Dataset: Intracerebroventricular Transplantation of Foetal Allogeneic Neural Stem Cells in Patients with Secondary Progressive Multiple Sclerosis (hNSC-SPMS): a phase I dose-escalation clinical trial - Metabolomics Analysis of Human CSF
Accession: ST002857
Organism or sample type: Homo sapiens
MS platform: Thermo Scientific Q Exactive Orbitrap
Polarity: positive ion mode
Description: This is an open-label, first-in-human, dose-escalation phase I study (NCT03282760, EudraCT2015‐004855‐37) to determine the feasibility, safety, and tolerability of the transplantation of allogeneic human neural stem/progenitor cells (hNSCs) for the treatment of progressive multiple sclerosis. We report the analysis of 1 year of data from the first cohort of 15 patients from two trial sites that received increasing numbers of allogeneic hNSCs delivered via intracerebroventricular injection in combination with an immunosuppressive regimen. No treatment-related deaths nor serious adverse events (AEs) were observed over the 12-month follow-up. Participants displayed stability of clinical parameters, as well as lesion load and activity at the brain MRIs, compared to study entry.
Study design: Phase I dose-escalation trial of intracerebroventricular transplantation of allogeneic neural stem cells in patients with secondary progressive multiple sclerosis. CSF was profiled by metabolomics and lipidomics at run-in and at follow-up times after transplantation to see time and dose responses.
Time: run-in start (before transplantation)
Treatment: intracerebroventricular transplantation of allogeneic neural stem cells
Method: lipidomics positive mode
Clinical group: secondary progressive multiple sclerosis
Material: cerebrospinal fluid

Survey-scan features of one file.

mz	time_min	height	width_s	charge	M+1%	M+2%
698.2725	2.37	1.1e5	6	-	-	-
727.1089	2.37	1.0e5	6	-	-	-
158.9723	2.37	6.0e4	20	-	-	-
684.2571	2.39	1.2e5	10	-	-	-
699.2750	2.39	8.8e4	9	-	-	-
610.1826	2.39	8.5e4	11	-	-	-
329.0354	2.39	6.9e4	5	-	-	-
781.1876	2.41	2.5e5	5	-	-	-
782.1880	2.41	2.1e5	6	-	-	-
718.2074	2.43	9.8e4	5	-	-	-
441.3058	2.45	2.3e5	6	-	-	-
820.2379	2.45	2.1e5	4	-	-	-
780.2066	2.45	1.8e5	5	-	-	-
457.2835	2.45	9.2e4	6	-	-	-
655.1676	2.47	8.8e4	6	-	-	-
619.0967	2.47	7.9e4	6	-	-	-
584.2052	2.47	6.7e4	11	-	-	-
589.1212	2.49	1.4e5	5	-	-	-
563.1643	2.49	1.1e5	9	-	-	-
411.0937	2.49	1.1e5	42	-	-	-
181.0710	2.49	8.3e4	6	-	-	-
489.0562	2.49	3.8e4	8	-	-	-
651.1019	2.51	2.8e5	6	1	58	37
658.2043	2.51	2.4e5	6	1	68	43
507.1567	2.51	2.1e5	8	-	-	-
579.1958	2.51	1.9e5	8	1	53	-
491.0345	2.51	1.7e5	8	-	-	-
507.0663	2.51	1.5e5	6	-	-	-
447.3465	2.51	1.5e5	9	1	32	-
567.1239	2.51	1.2e5	8	-	-	-
508.0667	2.51	8.8e4	5	-	-	-
319.2993	2.51	8.4e4	6	-	-	-
506.1058	2.51	5.7e4	9	-	-	-
891.2765	2.53	2.2e5	5	1	71	-
436.3420	2.53	2.1e5	10	1	24	-
429.2399	2.53	1.8e5	11	-	-	-
581.1025	2.53	1.3e5	8	-	-	-
700.2524	2.53	1.2e5	6	1	68	-
695.1372	2.53	1.1e5	8	-	-	-
261.1482	2.53	1.1e5	8	-	-	-
